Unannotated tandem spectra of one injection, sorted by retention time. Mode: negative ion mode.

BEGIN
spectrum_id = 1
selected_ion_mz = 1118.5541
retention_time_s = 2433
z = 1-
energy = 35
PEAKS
541.4149|4; 559.3789|6; 577.3922|3; 656.5078|2; 674.5090|3;
688.4405|2; 803.4991|8; 804.6563|3; 821.5769|8; 822.6100|2;
843.4651|4; 844.5519|2; 861.5664|2; 928.5662|2; 950.5221|16;
951.6108|6; 971.5103|37; 972.5488|20; 989.6096|100; 990.5601|45;
1100.5801|51; 1101.6262|31
END

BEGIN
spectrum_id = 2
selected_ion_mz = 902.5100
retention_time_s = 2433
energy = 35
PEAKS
268.1753|5; 546.9788|5; 564.6592|7; 626.7302|23; 642.2684|8;
660.7808|19; 739.6185|8; 771.3812|100; 867.3375|3; 884.6837|9;
885.4462|25; 886.6005|49
END

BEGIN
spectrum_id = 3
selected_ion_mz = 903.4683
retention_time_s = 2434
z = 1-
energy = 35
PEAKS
436.3999|3; 546.5020|6; 564.4451|6; 626.4868|8; 643.4567|18;
657.4904|1; 660.4754|6; 696.5386|4; 729.4894|2; 738.5344|5;
753.4058|1; 754.4501|4; 771.4861|100; 789.5623|7; 843.3829|1;
851.4279|3; 861.5739|6; 867.4816|4; 868.4685|7; 869.4963|5;
885.4568|30; 886.5272|30
END

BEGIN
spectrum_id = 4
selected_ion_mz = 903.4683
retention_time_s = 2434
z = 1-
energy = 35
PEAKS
436.4708|4; 546.4330|7; 564.3981|6; 626.4896|7; 643.5137|17;
644.5591|6; 660.5162|6; 696.4473|5; 738.4093|4; 754.4738|3;
771.4811|100; 772.4997|43; 789.4454|7; 790.5475|3; 861.5251|7;
862.5536|4; 867.5467|5; 868.5013|9; 869.5098|5; 885.4822|30;
886.4843|41; 887.5053|15
END

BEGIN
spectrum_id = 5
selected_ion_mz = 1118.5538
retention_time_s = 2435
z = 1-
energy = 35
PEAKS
373.2401|1; 431.1261|2; 448.3459|1; 541.4508|4; 559.4728|5;
577.4712|2; 656.4531|1; 674.4679|3; 785.4704|1; 803.4339|7;
821.4941|6; 843.4758|3; 861.6492|3; 927.4764|2; 932.4043|1;
950.5049|15; 971.5771|41; 989.6174|100; 1074.5088|1; 1082.6008|2;
1100.5037|56
END

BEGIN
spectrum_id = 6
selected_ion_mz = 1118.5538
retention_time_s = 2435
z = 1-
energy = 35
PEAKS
541.4453|3; 559.4575|4; 560.4196|3; 577.3931|3; 674.4933|4;
688.4302|2; 803.4525|10; 804.5083|3; 821.4055|7; 822.5543|2;
843.4065|3; 861.5956|4; 862.5475|2; 927.5992|3; 950.5764|17;
951.5322|7; 971.5515|37; 972.5726|19; 989.5840|100; 990.6140|50;
1100.5593|51; 1101.5229|28
END

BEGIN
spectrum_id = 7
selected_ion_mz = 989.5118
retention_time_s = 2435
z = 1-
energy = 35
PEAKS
431.3415|2; 448.3797|3; 460.3388|3; 557.5052|3; 559.3761|25;
577.4652|2; 656.5051|6; 674.4530|14; 713.4569|1; 786.2906|1;
799.4836|1; 803.3726|2; 821.5604|23; 843.4407|4; 860.4598|1;
861.6071|1; 927.6385|6; 953.5280|2; 971.5227|100
END

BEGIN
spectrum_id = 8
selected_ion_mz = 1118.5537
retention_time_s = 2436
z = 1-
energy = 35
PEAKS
448.4015|2; 541.4202|4; 559.4452|5; 577.4735|2; 674.3998|3;
688.5662|2; 803.4387|9; 804.4962|3; 821.5361|6; 822.6493|2;
843.4172|3; 844.4406|2; 861.4420|4; 927.6016|2; 950.4752|16;
951.6014|8; 971.5577|37; 972.5504|20; 989.5571|100; 990.6357|50;
1100.5144|53; 1101.6301|30
END

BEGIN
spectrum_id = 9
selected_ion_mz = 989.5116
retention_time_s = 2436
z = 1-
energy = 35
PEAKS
431.2935|3; 448.3864|4; 460.3670|4; 557.5463|2; 559.4648|23;
577.3531|1; 656.5038|4; 674.3845|12; 799.5316|1; 803.6306|1;
821.4640|19; 843.5610|3; 861.5154|1; 927.5381|4; 953.4124|2;
971.5261|100
END

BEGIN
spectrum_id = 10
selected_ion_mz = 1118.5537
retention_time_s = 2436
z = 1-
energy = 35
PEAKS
541.4427|2; 559.4955|2; 560.5217|4; 578.4115|2; 675.5663|2;
803.4807|3; 804.4983|6; 822.5201|5; 844.5292|3; 862.5542|3;
928.6317|2; 950.7833|4; 951.5754|15; 952.5836|5; 972.4637|46;
973.5824|11; 989.7538|15; 990.5999|100; 991.5488|29; 1083.4473|2;
1101.5505|63; 1102.5347|20
END

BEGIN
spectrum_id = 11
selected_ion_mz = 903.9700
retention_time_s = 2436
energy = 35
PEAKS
436.4359|3; 546.5646|4; 564.3172|7; 626.4374|7; 643.4499|17;
644.4906|3; 660.5916|5; 696.4307|3; 738.4533|5; 754.4608|3;
771.5041|100; 772.5833|20; 789.5109|8; 790.4401|2; 861.4940|6;
862.4460|2; 867.4702|6; 868.4567|5; 869.5314|5; 885.4910|31;
886.5191|38; 887.4865|7
END

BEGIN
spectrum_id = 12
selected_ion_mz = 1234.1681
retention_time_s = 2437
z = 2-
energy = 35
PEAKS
561.3834|22; 567.1913|54; 662.4657|30; 665.5425|13; 862.5347|30;
878.3556|19; 879.8021|26; 902.5338|32; 919.7125|22; 972.3430|22;
1007.5194|13; 1086.9557|22; 1105.4728|18; 1178.8595|14; 1187.1492|24;
1203.7214|75; 1204.6803|100; 1216.0815|69; 1928.8258|26; 1975.8533|23;
1982.5447|25; 1992.7660|16
END

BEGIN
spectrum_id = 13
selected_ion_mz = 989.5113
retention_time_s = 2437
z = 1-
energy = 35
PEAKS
431.3398|2; 448.3694|3; 460.3721|3; 557.3771|3; 559.3655|26;
577.3511|2; 656.3596|6; 674.4222|13; 761.5481|1; 786.4688|1;
803.5214|2; 821.5624|19; 843.4791|4; 927.5599|4; 953.6014|2;
971.5049|100
END

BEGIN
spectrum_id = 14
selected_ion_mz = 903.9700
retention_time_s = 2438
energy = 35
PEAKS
436.3604|4; 546.4826|6; 564.4106|7; 626.2979|9; 627.3952|3;
643.4324|16; 644.4349|4; 660.5459|6; 696.5881|3; 754.4803|4;
771.4609|100; 772.5385|25; 789.4826|8; 851.4659|3; 861.4720|7;
862.6566|3; 867.5588|5; 868.4830|6; 869.3748|5; 885.6242|34;
886.4934|39; 887.4837|9
END

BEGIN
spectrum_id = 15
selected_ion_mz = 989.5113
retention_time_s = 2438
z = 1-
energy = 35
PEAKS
431.2897|3; 448.3336|3; 460.3985|3; 557.4135|3; 559.3985|29;
560.4006|8; 656.4473|4; 657.5801|1; 674.4561|14; 675.4460|5;
761.5016|1; 803.3606|2; 821.5205|19; 822.5511|8; 843.4559|4;
844.5797|2; 861.3899|1; 927.6100|4; 928.6785|2; 953.4635|2;
971.5082|100; 972.6195|50
END

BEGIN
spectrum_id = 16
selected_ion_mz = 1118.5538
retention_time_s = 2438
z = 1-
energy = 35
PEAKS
541.3929|2; 559.4073|4; 560.4483|4; 577.3196|3; 675.5720|4;
803.5692|4; 804.5186|8; 805.5756|3; 822.4722|6; 844.4427|4;
862.5629|3; 950.7118|3; 951.5835|17; 952.6239|6; 971.6498|6;
972.5809|43; 973.6062|13; 989.7507|19; 990.5842|100; 991.5442|38;
1101.5332|69; 1102.6538|26
END

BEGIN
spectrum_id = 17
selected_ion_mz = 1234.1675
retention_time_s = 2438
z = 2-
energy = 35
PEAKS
567.6280|10; 577.9950|9; 675.2587|7; 810.6753|6; 895.9011|15;
896.7510|8; 978.5814|12; 990.3069|8; 1008.4845|10; 1104.6630|100;
1105.5612|30; 1109.3020|25; 1136.5671|10; 1168.4585|8; 1198.9783|11;
1203.5857|41; 1204.6660|7; 1210.4580|14; 1215.6824|46; 1216.6985|41;
1564.4730|7; 1995.4786|6
END

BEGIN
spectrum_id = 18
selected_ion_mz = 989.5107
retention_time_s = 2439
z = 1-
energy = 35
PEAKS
431.2863|3; 448.3837|4; 460.3417|3; 557.3955|1; 559.3705|25;
560.3806|7; 656.5171|4; 657.5300|2; 674.4405|15; 675.5032|4;
803.6302|2; 804.6122|1; 821.5317|20; 822.4836|7; 843.3743|4;
844.5592|2; 861.5482|2; 927.6212|4; 928.6498|3; 953.5271|1;
971.5276|100; 972.6115|46
END

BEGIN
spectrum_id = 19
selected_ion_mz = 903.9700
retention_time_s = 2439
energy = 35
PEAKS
436.4472|3; 546.4805|6; 564.3679|6; 626.3636|7; 643.4671|16;
644.5002|4; 660.5267|6; 696.4891|5; 729.4448|2; 738.3422|3;
754.3656|4; 771.4603|100; 772.5763|23; 789.5058|8; 861.5353|8;
862.5994|2; 867.4730|5; 868.4743|7; 869.4572|6; 885.4786|26;
886.4510|38; 887.5477|9
END

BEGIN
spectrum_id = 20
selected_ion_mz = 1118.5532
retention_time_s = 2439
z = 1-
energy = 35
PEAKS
541.3098|2; 542.4717|3; 559.5314|3; 560.4426|3; 577.3649|2;
675.4607|3; 803.4971|3; 804.5389|8; 822.6021|7; 844.4479|3;
862.5620|3; 950.7090|4; 951.5588|16; 952.6571|3; 971.7675|8;
972.5909|35; 973.6594|12; 989.7935|21; 990.5807|100; 991.5476|28;
1101.4817|71; 1102.6161|19
END

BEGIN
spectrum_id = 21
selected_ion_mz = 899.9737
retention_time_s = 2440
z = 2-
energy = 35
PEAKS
626.5280|7; 635.6429|32; 693.1581|10; 711.3380|10; 721.8198|33;
722.7064|8; 770.2319|81; 779.1242|11; 826.2426|16; 827.0297|7;
882.5801|55; 1011.5208|18; 1012.6581|10; 1070.6094|16; 1443.7037|20;
1444.7783|15; 1522.6906|29; 1523.8361|22; 1524.7012|7; 1540.7595|100;
1541.7506|73; 1542.6765|12
END

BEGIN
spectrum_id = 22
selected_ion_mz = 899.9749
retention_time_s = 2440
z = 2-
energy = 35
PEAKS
505.5448|4; 626.5613|10; 635.6096|31; 693.0739|5; 711.5040|9;
721.8903|33; 748.0511|4; 770.1120|61; 778.8644|6; 806.1822|6;
825.8898|8; 826.6295|7; 882.4989|44; 1011.4209|11; 1070.5154|15;
1071.4076|4; 1443.7457|13; 1444.7792|8; 1522.6656|21; 1523.7278|14;
1540.7532|100; 1541.8624|41
END

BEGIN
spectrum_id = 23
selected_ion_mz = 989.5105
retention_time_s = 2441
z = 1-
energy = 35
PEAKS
431.3120|5; 448.3934|3; 460.3331|4; 557.4501|2; 559.3954|28;
560.3904|9; 577.5565|2; 656.5017|5; 657.4326|2; 674.4592|16;
675.6077|6; 803.4213|2; 821.4952|21; 822.4923|8; 843.4252|5;
844.4679|2; 861.6674|2; 927.5383|4; 928.5873|3; 953.4941|2;
971.5288|100; 972.6256|58
END

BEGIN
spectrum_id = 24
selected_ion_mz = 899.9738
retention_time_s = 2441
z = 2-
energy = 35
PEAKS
635.6748|41; 693.5223|9; 711.4544|15; 712.7899|12; 721.8575|41;
722.6151|15; 770.2249|93; 779.3758|9; 826.2645|27; 882.3961|44;
883.0358|29; 1011.5625|23; 1012.5732|11; 1070.5955|22; 1071.5728|14;
1443.7584|17; 1444.7465|23; 1522.7109|33; 1523.7635|24; 1540.7767|100;
1541.7928|93; 1542.7872|20
END

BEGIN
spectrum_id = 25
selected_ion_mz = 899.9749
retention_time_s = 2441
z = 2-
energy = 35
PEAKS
354.2949|4; 626.7189|5; 635.4796|26; 636.1253|5; 711.5109|8;
721.7617|29; 770.1462|71; 778.7847|6; 825.7053|5; 882.4062|32;
883.1757|8; 914.6990|4; 1011.6343|15; 1070.5896|17; 1071.5442|6;
1425.5499|4; 1443.7333|17; 1444.7888|6; 1522.6703|20; 1523.8988|11;
1540.7560|100; 1541.7717|45
END

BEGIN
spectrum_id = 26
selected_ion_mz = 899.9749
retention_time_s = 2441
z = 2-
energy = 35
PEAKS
635.6666|35; 711.4505|9; 713.1069|11; 721.8321|28; 722.4833|14;
770.2229|91; 771.1139|12; 826.3951|20; 882.2816|28; 883.0869|43;
891.2796|18; 1011.5900|11; 1012.5234|10; 1070.6328|19; 1071.6655|14;
1444.7743|18; 1522.6266|24; 1523.7684|20; 1524.7589|11; 1540.8146|98;
1541.7826|100; 1542.7690|47
END

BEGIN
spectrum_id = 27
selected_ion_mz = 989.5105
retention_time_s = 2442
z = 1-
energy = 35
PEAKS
432.3059|2; 448.3456|2; 449.4095|2; 460.3569|2; 559.4835|12;
560.4146|16; 561.3333|3; 656.4485|2; 657.4502|3; 674.4219|5;
675.4120|8; 676.4319|2; 821.4930|4; 822.4736|16; 823.5912|4;
844.4293|4; 845.5298|2; 928.5204|4; 929.7312|1; 954.6233|1;
972.5353|100; 973.5310|34
END

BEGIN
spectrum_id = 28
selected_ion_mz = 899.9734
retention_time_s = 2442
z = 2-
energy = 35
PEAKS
457.1996|5; 626.8420|5; 635.5964|32; 711.4436|9; 721.8240|21;
769.9631|42; 770.5745|19; 825.8293|6; 826.6420|5; 882.2833|24;
882.9721|13; 914.6056|5; 1011.6204|17; 1070.5564|18; 1071.5765|8;
1126.6443|5; 1443.8090|10; 1444.6903|9; 1522.7246|28; 1523.7201|13;
1540.7220|100; 1541.8080|45
END

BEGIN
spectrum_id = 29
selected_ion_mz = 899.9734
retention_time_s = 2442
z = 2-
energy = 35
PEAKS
354.2972|7; 626.6011|9; 635.6044|29; 711.4584|13; 721.8745|24;
722.6498|9; 770.1896|83; 825.8922|7; 826.5786|10; 882.4056|32;
883.1312|24; 891.1353|7; 1011.4961|15; 1070.5496|15; 1071.6746|7;
1443.6387|10; 1444.6665|9; 1522.6433|17; 1523.6621|29; 1540.7855|100;
1541.7721|76; 1542.8073|13
END

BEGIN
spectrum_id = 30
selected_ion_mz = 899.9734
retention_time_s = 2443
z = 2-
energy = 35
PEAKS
635.5583|39; 711.4462|13; 721.7823|23; 722.4541|14; 770.2017|74;
770.9786|14; 815.2612|11; 826.2964|12; 882.6252|61; 883.5844|16;
891.2895|21; 1011.5464|10; 1070.5750|13; 1071.6049|10; 1443.7689|12;
1444.7859|12; 1522.7311|29; 1523.7140|21; 1524.7474|13; 1540.7743|100;
1541.7893|92; 1542.7953|43
END

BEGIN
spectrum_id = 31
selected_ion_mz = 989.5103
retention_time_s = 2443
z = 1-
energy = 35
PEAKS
431.2006|2; 448.5269|1; 460.3397|2; 461.4402|2; 559.4310|11;
560.4274|17; 561.4119|3; 656.5071|2; 657.4928|3; 674.5263|5;
675.4725|9; 676.4858|2; 804.4884|2; 821.6318|4; 822.5221|17;
823.6248|2; 844.4674|3; 862.4392|2; 928.5166|4; 954.6174|1;
972.4993|100; 973.5654|26
END

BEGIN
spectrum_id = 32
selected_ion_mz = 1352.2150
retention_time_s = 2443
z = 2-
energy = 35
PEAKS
997.6951|74; 1046.8710|33; 1092.4819|10; 1123.5503|49; 1264.3743|31;
1322.9160|16; 1333.7111|43; 1745.5714|13; 1807.0574|11; 1927.0795|20;
1945.6801|41; 1948.9075|58; 1953.6907|20; 1959.4130|88; 1971.8278|28;
1985.3215|20; 1986.7273|23; 1992.3103|100
END

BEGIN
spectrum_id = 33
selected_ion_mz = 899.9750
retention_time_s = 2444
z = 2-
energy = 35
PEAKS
635.6362|53; 711.5737|16; 721.8148|27; 722.6859|13; 770.2128|81;
770.9721|22; 779.1489|14; 815.1537|12; 825.9448|15; 882.2923|44;
883.1539|46; 891.2742|23; 1011.5677|17; 1070.4911|20; 1443.8480|20;
1444.7987|15; 1522.7875|26; 1523.7743|25; 1524.7335|13; 1540.7472|94;
1541.7594|100; 1542.7250|37
END

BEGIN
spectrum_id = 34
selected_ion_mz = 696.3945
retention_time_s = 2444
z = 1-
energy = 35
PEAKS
209.1466|3; 227.1120|3; 241.1907|2; 337.2507|3; 340.2123|70;
354.2615|15; 355.2245|2; 358.2293|3; 451.3528|2; 454.3531|1;
468.3010|6; 469.3474|5; 486.2959|34; 521.4362|3; 547.5126|1;
565.3165|8; 567.4379|1; 583.5038|3; 634.4656|2; 660.4835|2;
678.4442|100; 679.3018|1
END

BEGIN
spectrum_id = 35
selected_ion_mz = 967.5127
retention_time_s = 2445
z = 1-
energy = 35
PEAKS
340.2390|5; 469.3997|9; 479.3668|1; 494.4153|1; 497.4671|6;
512.4504|7; 607.3166|2; 611.4866|3; 625.4188|8; 641.3927|12;
721.4178|2; 725.4338|1; 740.4731|7; 776.5850|7; 820.4757|30;
821.4754|2; 838.5717|100; 905.5412|1; 931.5435|1; 932.6238|1;
949.4858|39; 950.5715|11
END

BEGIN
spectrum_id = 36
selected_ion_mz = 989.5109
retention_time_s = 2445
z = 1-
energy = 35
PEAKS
431.3741|2; 448.5047|2; 460.3338|2; 461.3363|2; 558.5630|2;
559.4156|11; 560.4144|16; 561.4996|3; 656.5334|2; 657.5093|4;
674.4576|5; 675.4355|11; 676.5091|2; 804.4314|2; 821.4640|4;
822.5149|17; 823.5095|4; 844.4867|3; 862.6411|2; 928.6165|2;
972.5330|100; 973.6046|30
END

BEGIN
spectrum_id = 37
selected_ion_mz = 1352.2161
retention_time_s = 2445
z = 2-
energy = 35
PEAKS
1045.3708|1; 1333.8622|1; 1927.9417|100; 1932.5516|1; 1985.7289|1
END

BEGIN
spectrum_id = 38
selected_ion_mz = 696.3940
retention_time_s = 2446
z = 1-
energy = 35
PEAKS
209.1059|3; 227.0751|3; 241.2369|2; 296.3077|2; 337.2859|5;
340.2503|71; 354.2815|16; 355.3779|2; 358.3748|4; 451.3035|2;
454.3732|1; 468.3300|9; 469.3191|5; 483.3597|1; 486.4043|30;
521.5106|2; 547.3633|1; 565.4071|7; 583.5052|3; 634.4531|2;
660.6562|1; 678.4411|100
END

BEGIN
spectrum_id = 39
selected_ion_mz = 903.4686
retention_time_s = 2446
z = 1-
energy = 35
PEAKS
437.3969|3; 547.5491|5; 565.3975|5; 627.4697|7; 643.5762|6;
644.4900|16; 645.4592|5; 661.5278|6; 697.4651|4; 739.5127|4;
755.5723|3; 771.6766|21; 772.5694|100; 773.5038|34; 790.4301|11;
862.4954|9; 868.4464|7; 869.4745|9; 870.5340|7; 886.5279|39;
887.5052|49; 888.4732|14
END

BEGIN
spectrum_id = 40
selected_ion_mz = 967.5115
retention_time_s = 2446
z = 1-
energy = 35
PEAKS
340.3345|6; 469.2881|9; 494.3828|2; 496.1098|2; 497.3544|7;
512.3542|6; 607.4913|2; 610.5919|2; 611.5293|3; 625.5171|7;
641.4294|10; 721.4521|2; 739.4867|1; 740.5081|8; 776.5082|7;
820.4726|35; 821.4893|3; 838.0134|12; 838.6343|100; 948.9036|4;
949.5159|40; 950.5904|10
END

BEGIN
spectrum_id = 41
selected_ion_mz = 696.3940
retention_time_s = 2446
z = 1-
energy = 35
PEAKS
209.1839|4; 227.2834|2; 241.2280|2; 296.1059|2; 337.2180|5;
340.2685|80; 341.2898|11; 354.2969|14; 355.2578|5; 358.3297|4;
451.3633|2; 468.3668|10; 469.2814|8; 486.3430|41; 487.5134|9;
521.4263|4; 565.3868|10; 566.4610|3; 583.3588|2; 634.5482|2;
678.4301|100; 679.5145|38
END

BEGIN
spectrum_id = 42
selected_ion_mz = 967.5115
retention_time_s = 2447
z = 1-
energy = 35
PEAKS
340.3221|6; 469.3541|10; 470.2848|2; 479.2313|3; 497.4103|7;
512.3880|7; 607.3570|3; 611.5424|3; 625.5483|6; 641.4593|12;
642.4419|4; 721.4346|3; 740.5428|7; 776.5356|6; 777.6228|4;
820.5010|32; 821.5107|15; 838.4854|100; 839.5587|40; 949.5396|38;
950.5174|27; 951.5446|4
END

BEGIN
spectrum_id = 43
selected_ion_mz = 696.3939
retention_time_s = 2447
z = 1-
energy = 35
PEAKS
209.0410|7; 227.2370|3; 241.1946|2; 279.2569|1; 296.3300|1;
337.3845|5; 340.2432|76; 354.2876|13; 355.2800|2; 358.2889|5;
451.3630|1; 454.3542|1; 468.3162|6; 469.4086|5; 483.3436|2;
486.4300|31; 521.4255|2; 565.3833|9; 583.4992|2; 634.5955|2;
660.4091|2; 678.4242|100
END

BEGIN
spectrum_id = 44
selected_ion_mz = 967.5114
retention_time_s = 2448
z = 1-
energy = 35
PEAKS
340.3102|8; 469.4117|9; 479.2868|3; 496.5409|3; 497.4453|6;
512.4023|9; 544.3273|1; 596.4943|2; 607.4358|2; 611.3765|3;
625.4129|7; 641.4728|13; 721.4451|2; 739.6679|2; 740.5604|7;
776.5987|6; 820.4494|37; 821.6039|4; 838.5405|100; 905.5261|2;
949.5076|43; 950.5930|11
END

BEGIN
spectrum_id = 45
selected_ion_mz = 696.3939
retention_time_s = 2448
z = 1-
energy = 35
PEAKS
209.0545|5; 227.1325|2; 241.1761|1; 279.0087|2; 337.3703|4;
340.2422|71; 341.3747|12; 354.2995|10; 355.2732|5; 358.2192|4;
468.3101|7; 469.3484|7; 483.4097|1; 486.3636|36; 487.4023|9;
521.4165|2; 565.3301|7; 566.2933|2; 583.4585|3; 634.5094|2;
678.4656|100; 679.4321|31
END

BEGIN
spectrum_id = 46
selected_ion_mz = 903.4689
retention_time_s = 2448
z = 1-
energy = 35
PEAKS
547.4850|5; 565.3859|4; 627.4216|8; 643.5021|7; 644.4978|15;
645.4583|7; 661.5035|6; 697.5002|4; 739.4639|4; 755.4886|3;
771.7321|26; 772.5419|100; 773.5472|44; 790.5300|9; 791.5046|3;
862.4101|8; 868.6609|6; 869.5595|8; 870.5049|7; 886.4979|36;
887.5283|56; 888.6241|17
END

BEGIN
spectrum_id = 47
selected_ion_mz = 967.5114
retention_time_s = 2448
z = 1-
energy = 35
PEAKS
340.2718|5; 469.3384|9; 497.4689|5; 512.4041|6; 513.4993|2;
611.4172|4; 625.3882|6; 626.3815|2; 641.4188|13; 642.4391|4;
721.4558|2; 740.4758|7; 741.4731|2; 776.5394|6; 777.6154|3;
820.4604|34; 821.4658|15; 838.5103|100; 839.5106|41; 949.5087|37;
950.5266|26; 951.4858|4
END

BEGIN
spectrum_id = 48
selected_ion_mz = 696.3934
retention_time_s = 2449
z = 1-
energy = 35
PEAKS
209.0236|3; 227.0816|3; 241.1796|2; 296.3391|2; 337.2928|5;
340.2930|83; 341.3509|14; 354.2892|17; 355.4086|5; 358.3378|6;
451.3896|2; 468.3392|6; 469.3471|6; 486.3505|42; 487.4164|6;
521.3914|2; 565.2906|10; 566.3950|2; 583.3793|3; 634.4985|3;
678.4743|100; 679.4913|35
END

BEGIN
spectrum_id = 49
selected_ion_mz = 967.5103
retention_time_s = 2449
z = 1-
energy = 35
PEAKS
340.2573|6; 469.2847|10; 479.3494|2; 497.3737|6; 512.4412|6;
610.5558|2; 611.5089|3; 625.4682|7; 641.4404|11; 642.5017|3;
721.3649|2; 722.3605|2; 740.4009|8; 776.5649|6; 777.5110|3;
820.4785|31; 821.4888|14; 838.5139|100; 839.5344|34; 949.5141|35;
950.5176|26; 951.5279|5
END

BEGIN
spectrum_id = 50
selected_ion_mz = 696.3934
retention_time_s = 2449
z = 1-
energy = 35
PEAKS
209.0797|2; 227.1358|3; 338.2583|3; 340.2087|46; 341.2719|51;
342.3416|8; 354.2842|9; 355.3057|9; 356.2446|2; 358.3181|2;
359.2155|2; 468.3879|4; 469.3568|9; 470.4046|5; 486.3694|15;
487.3499|28; 488.3625|6; 565.5341|2; 566.3301|8; 567.4027|2;
679.4080|100; 680.4454|35
END

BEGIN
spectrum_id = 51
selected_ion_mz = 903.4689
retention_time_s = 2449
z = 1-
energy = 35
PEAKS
547.5588|6; 565.3785|5; 627.4342|7; 643.4155|6; 644.4652|15;
645.5237|4; 661.5700|5; 697.4860|4; 739.4587|4; 755.5042|3;
771.6130|20; 772.5327|100; 773.5070|30; 790.5414|8; 791.5566|4;
862.4811|8; 868.5714|6; 869.4336|7; 870.4828|6; 886.4839|36;
887.4889|51; 888.5687|11
END

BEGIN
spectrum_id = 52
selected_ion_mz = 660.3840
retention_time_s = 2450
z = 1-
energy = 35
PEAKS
225.1125|3; 243.1954|3; 267.9993|4; 320.1867|2; 339.3625|2;
357.1937|2; 374.2775|3; 419.3682|2; 433.3503|3; 435.4037|4;
436.3585|3; 453.4044|16; 461.3953|3; 478.4341|2; 529.4592|3;
546.4962|13; 584.3244|5; 609.4412|3; 618.5020|12; 626.3970|61;
642.5939|9; 643.4488|100
END

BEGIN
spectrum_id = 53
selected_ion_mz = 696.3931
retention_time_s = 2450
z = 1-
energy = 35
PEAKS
209.1331|3; 227.0544|2; 338.3652|2; 340.2529|37; 341.2514|38;
342.2402|4; 354.2870|5; 355.3120|7; 356.4175|2; 358.1953|2;
359.2514|2; 468.4421|4; 469.4329|7; 470.4013|4; 486.3322|14;
487.3719|21; 488.4003|3; 565.3205|3; 566.3182|7; 635.5756|2;
679.4229|100; 680.4107|19
END

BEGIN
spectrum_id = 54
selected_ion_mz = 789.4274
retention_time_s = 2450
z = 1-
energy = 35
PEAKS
419.3662|1; 436.3956|5; 546.4280|10; 564.3134|2; 582.3783|5;
624.4137|3; 625.7807|1; 626.4432|11; 643.5092|19; 657.4556|1;
659.3310|2; 660.4473|6; 729.4672|2; 747.4171|4; 753.4557|3;
754.5309|4; 770.4163|1; 771.4938|100; 772.4988|8
END

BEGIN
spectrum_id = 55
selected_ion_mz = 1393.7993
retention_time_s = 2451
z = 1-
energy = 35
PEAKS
586.6458|29; 587.4236|8; 630.1398|17; 775.8331|33; 829.6630|100;
831.8698|6; 993.7899|58; 999.9480|11; 1000.6578|39; 1110.6099|35;
1238.5771|37; 1277.5911|22; 1374.8025|56; 1375.6783|44; 1376.7986|25
END

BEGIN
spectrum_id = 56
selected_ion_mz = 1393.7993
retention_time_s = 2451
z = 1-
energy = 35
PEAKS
694.3055|8; 1001.8894|4; 1021.2902|4; 1160.8706|4; 1202.4169|3;
1228.0559|7; 1248.5599|3; 1280.0051|12; 1316.8650|6; 1328.2787|19;
1332.7057|3; 1333.5547|3; 1336.0367|3; 1339.3644|4; 1350.6776|12;
1357.6415|16; 1358.9592|4; 1359.6599|34; 1361.8658|30; 1364.7053|4;
1373.3149|6; 1376.8113|100
END

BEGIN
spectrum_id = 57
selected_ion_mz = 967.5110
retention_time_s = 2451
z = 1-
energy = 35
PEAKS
340.2891|5; 469.3716|5; 470.3594|5; 497.4249|4; 498.4011|3;
512.4131|4; 625.3998|4; 626.4048|6; 641.4402|5; 642.4136|9;
740.3900|3; 741.5121|7; 777.5070|7; 820.4750|6; 821.5084|33;
822.5477|11; 838.6429|21; 839.5557|100; 840.5485|36; 950.5408|46;
951.5608|28; 952.6245|4
END

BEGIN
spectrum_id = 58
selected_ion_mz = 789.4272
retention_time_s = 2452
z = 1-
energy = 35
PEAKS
419.3422|1; 436.3509|4; 546.4403|7; 564.4917|2; 582.5317|5;
624.5112|3; 626.4534|9; 643.4645|21; 660.5591|7; 729.4935|2;
747.5285|4; 753.4614|3; 754.4724|5; 771.4836|100; 772.5256|8
END

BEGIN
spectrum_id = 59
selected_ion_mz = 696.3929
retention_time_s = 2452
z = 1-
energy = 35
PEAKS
227.0602|2; 337.2939|3; 338.2881|4; 340.2419|38; 341.2671|43;
342.3074|5; 354.2550|6; 355.2755|9; 356.3190|2; 359.2985|2;
468.3336|3; 469.3376|7; 470.2535|5; 486.3390|17; 487.3685|29;
488.3978|3; 522.3350|3; 565.5380|2; 566.3314|9; 584.3823|3;
679.4373|100; 680.5595|20
END

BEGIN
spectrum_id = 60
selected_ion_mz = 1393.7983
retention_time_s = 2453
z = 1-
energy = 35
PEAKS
1353.9136|100; 1377.0298|17
END

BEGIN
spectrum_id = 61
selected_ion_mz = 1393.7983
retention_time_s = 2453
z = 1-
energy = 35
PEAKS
576.5351|5; 699.7301|5; 933.8970|15; 952.8943|7; 1132.5502|8;
1230.7496|8; 1279.8408|18; 1332.6628|9; 1349.8029|75; 1350.6897|10;
1359.8484|10; 1363.1720|12; 1364.9039|11; 1376.6292|100
END

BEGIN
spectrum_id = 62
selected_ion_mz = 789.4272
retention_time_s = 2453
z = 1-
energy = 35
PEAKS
436.3340|5; 546.4478|9; 547.5588|3; 564.3809|2; 582.4520|5;
583.5639|2; 624.3769|4; 625.5295|1; 626.4870|9; 627.4542|4;
643.4377|19; 644.4839|7; 660.4916|6; 661.6311|2; 747.4732|5;
748.5411|2; 753.5341|2; 754.4550|5; 755.5372|2; 771.4744|100;
772.4709|48; 773.4919|4
END

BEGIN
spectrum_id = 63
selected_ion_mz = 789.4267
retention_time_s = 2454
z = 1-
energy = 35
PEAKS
419.2986|1; 436.4005|4; 546.4439|10; 564.4327|2; 582.6102|2;
624.3882|4; 626.4169|10; 643.4559|18; 659.6016|1; 660.5187|5;
729.4155|2; 747.6118|4; 753.4511|3; 754.4846|4; 771.4607|100;
772.5512|9
END

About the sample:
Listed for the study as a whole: food metagenome, blank sample
MS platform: LTQ-FT (Thermo Fisher Scientific)
This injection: food: Cheeses (processed); organism: food metagenome
Dataset: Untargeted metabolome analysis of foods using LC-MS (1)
